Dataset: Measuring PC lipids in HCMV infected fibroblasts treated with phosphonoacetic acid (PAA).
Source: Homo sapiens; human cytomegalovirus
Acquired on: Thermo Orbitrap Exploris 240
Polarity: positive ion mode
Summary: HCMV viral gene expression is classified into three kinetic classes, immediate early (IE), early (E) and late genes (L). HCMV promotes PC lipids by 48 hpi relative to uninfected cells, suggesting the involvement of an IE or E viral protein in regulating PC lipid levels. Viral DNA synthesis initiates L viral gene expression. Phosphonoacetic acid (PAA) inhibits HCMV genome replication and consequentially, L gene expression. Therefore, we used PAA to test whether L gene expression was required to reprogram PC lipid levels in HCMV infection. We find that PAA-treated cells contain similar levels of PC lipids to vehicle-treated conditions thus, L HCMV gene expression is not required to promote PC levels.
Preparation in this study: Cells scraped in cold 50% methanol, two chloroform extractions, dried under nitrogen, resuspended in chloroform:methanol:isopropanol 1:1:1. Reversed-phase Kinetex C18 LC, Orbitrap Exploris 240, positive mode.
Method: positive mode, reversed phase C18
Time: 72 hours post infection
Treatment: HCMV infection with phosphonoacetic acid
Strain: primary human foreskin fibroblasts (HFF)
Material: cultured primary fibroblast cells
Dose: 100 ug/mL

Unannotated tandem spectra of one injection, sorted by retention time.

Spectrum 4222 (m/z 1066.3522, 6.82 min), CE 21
1066.3442=100 184.0732=28 725.5560=23 726.5629=16 715.0602=11 714.5588=10
849.5341=10 703.5764=9 666.4812=7 715.5606=5

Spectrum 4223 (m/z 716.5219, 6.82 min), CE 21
184.0733=100 716.5172=72 575.4940=7

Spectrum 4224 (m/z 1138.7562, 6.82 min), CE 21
563.2274=100 732.4185=98 564.2305=87 676.3549=61 731.4146=55 675.3514=53
619.2893=51 730.2931=48 620.2932=46 788.4810=35

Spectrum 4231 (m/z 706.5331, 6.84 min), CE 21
184.0732=100 706.5314=31 185.0769=21 186.0777=16

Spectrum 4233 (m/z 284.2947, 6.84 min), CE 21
284.2946=100 284.0558=1

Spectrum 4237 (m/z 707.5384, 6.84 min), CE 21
184.0732=100 707.5347=71 185.0769=20 186.0777=8

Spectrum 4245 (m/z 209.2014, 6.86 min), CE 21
209.2010=100 149.0231=5 167.0338=1

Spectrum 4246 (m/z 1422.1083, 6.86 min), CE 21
184.0733=100 1422.1079=95 725.5555=13 666.4838=8 542.4921=7 185.0766=6
703.5722=6 718.5394=5 719.5409=5 704.5779=4

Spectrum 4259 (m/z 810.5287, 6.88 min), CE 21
810.5244=100 207.9981=58 184.0733=43 625.5182=25 725.5576=25 666.4823=18
603.5347=16 542.4898=9 120.9659=6 723.4912=4

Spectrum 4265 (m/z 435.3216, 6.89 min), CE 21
435.3261=100 325.1395=30 273.8195=30 322.8632=30 303.2002=29 122.0795=29
342.1531=29 203.0698=28 335.1077=28 328.9844=27

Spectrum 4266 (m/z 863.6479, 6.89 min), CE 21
863.6494=100 728.5184=75 603.5341=72 727.5671=60 577.5188=54 668.4905=44
146.9817=25 544.4948=25 669.4463=22 102.1279=20

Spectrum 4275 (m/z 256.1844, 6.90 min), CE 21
256.1842=100 194.0093=7

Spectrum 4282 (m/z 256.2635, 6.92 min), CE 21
256.2633=100 194.0093=4

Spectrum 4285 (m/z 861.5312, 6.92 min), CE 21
861.5338=100 725.5566=97 666.4830=76 542.4905=44 603.5345=28 283.0190=18
726.5626=5 579.5343=4 146.9822=4 667.4858=3

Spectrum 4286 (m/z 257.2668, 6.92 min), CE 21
257.2668=100 195.0121=2 196.0055=1 89.9029=1 185.1362=1 172.0171=1
138.9351=1

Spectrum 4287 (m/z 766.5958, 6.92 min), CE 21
184.0733=100 766.5974=55 583.4695=20 707.4619=18 146.9818=16 625.5101=8
86.0964=7 561.4883=7 725.5569=4 102.1277=4

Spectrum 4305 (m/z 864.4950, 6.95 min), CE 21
864.4956=100 728.5181=94 669.4448=38 545.4539=28 146.9817=24 523.4722=12
729.5211=5

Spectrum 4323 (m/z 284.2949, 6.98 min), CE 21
284.2945=100 284.0552=1

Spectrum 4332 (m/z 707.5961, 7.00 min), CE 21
184.0732=100 185.0768=16

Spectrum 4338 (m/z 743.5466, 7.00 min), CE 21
184.0732=100 743.5432=36 684.4722=10 162.9557=5 86.0964=4

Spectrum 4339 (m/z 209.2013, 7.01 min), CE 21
209.2011=100 149.0233=5 167.0335=1

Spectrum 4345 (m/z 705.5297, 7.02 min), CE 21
184.0733=100

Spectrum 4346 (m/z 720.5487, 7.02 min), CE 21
184.0732=100 720.5507=79 185.0769=7

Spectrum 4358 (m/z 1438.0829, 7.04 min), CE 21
184.0732=100 1438.0887=87 732.5535=16 706.5363=14 733.5565=3

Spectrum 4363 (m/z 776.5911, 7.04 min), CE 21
591.5343=100 184.0734=31 592.5370=4 577.5193=3 635.5012=3

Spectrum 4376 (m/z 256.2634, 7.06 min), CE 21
256.2632=100 194.0092=2 88.0758=1

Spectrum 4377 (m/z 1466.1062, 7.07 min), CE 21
184.0732=100 1466.1073=19 204.0867=17 733.5569=16 185.0770=16 734.5597=15
186.0766=12 1448.8994=8 732.5535=8 264.2685=7

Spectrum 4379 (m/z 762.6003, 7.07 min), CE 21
577.5186=100 184.0733=46 762.6006=35 578.5223=6

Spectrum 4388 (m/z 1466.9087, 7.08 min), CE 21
184.0731=100 733.5566=18 734.5599=15 185.0768=13 732.5534=11 186.0771=5
204.0866=5 735.5626=3

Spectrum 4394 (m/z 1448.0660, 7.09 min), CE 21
184.0732=100 732.5532=98 1448.0743=26 733.5555=6

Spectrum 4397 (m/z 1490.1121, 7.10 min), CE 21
184.0732=100 732.5535=11 758.5689=11 1490.1158=10 733.5569=10 759.5724=10
185.0769=6 1199.8024=3

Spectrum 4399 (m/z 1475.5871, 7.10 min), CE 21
1475.5875=100 1109.8138=9 476.3133=8 758.5690=7 759.5734=6 732.5540=6
1109.3131=6 1110.3148=6 744.5530=4 478.3288=4

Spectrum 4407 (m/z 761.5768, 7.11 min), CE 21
761.5787=100 184.0732=86 185.0769=28 186.0777=19 577.5187=11 621.4847=4

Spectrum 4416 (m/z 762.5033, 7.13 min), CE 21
577.5190=100 762.5110=76 184.0734=54 621.4852=32 719.4620=14 164.0085=12
185.0770=9 186.0777=8 599.5018=5 578.5220=5

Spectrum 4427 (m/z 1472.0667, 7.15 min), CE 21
184.0732=100 732.5532=91 1472.0653=38 755.5391=7 733.5564=6 754.5352=5
756.5458=4

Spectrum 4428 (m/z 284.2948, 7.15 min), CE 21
284.2946=100

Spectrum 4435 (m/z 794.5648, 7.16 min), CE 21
184.0733=100 794.5695=76 605.5499=12

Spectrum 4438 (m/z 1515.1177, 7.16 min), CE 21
184.0733=100 1515.1174=94 758.5696=14 782.5685=7 732.5532=7 783.5728=7
733.5579=6 185.0769=5 754.5354=4 198.0891=3

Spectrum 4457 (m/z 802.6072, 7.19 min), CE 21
617.5497=100 184.0733=56 413.2654=24 603.5331=11 619.5256=9 618.5541=6
476.3134=6 743.5262=5 758.5704=5 95.0855=5

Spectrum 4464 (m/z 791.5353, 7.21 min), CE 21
606.5533=100 650.5219=41 605.5497=14 649.5192=4

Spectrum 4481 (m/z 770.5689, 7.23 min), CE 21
184.0732=100 770.5753=77 711.4330=6 86.0964=3 162.9555=3

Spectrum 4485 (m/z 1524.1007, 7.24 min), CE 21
184.0734=100 758.5695=82 1524.0994=30 759.5740=8 782.5652=4

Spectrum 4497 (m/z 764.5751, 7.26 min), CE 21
102.1277=100 184.0733=44 623.5009=40 164.0083=26 579.5205=24 721.4629=16
601.5185=12 120.9660=9

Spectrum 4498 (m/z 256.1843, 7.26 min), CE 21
256.1841=100 194.0092=7

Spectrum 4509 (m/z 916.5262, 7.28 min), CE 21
916.5273=100 780.5512=92 597.4854=42 721.4775=36 146.9817=22 575.5046=9
781.5536=7 102.1278=3 629.5480=3

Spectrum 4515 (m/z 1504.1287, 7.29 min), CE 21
184.0733=100 1504.1311=97 758.5693=18 746.5693=18

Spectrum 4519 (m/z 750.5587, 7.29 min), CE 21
88.1121=100 184.0734=29 186.0774=9 185.0770=8 386.2773=6 387.2810=4

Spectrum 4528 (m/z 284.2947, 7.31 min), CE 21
284.2946=100 88.0757=1

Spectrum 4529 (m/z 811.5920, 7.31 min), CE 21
184.0732=100 811.5963=100 207.9980=30 185.0769=25 186.0775=16 605.5501=9
627.5334=8

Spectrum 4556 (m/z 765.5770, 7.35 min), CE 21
102.1276=100 625.5183=59 103.1309=15 184.0733=12 624.5046=7 164.0084=5
341.3047=4 339.2897=3 722.4802=3

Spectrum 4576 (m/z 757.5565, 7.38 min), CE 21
184.0731=100 757.5535=11

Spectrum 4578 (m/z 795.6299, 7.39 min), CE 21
184.0732=100 795.6384=68 185.0769=10 612.5039=5 146.9818=5 736.4960=4
86.0964=3

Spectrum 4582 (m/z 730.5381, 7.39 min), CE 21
184.0732=100 730.5323=58 589.5185=45

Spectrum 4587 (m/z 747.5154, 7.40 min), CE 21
184.0732=100 185.0769=13 704.4707=4

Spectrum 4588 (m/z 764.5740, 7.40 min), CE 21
102.1277=100 625.5187=90 184.0734=44 103.1310=25 626.5209=5 341.3049=4
339.2895=4

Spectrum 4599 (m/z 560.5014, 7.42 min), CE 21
560.5005=100

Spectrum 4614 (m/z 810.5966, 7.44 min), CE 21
184.0732=100 810.5989=83 185.0769=5

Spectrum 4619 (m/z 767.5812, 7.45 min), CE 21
767.5806=100 184.0732=97 102.1277=42 627.5339=24 103.1310=16 185.0769=11
626.5217=10

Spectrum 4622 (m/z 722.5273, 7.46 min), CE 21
722.5262=100 663.4532=34 607.3907=31 551.3281=20 495.2653=8 184.0733=2
664.4581=2 608.3929=2 581.5297=2

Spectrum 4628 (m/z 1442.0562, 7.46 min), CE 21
577.5186=100 1442.0577=95 361.2737=26 724.5269=17 364.2611=15 184.0734=11
718.5397=9 578.5238=8 583.5079=5
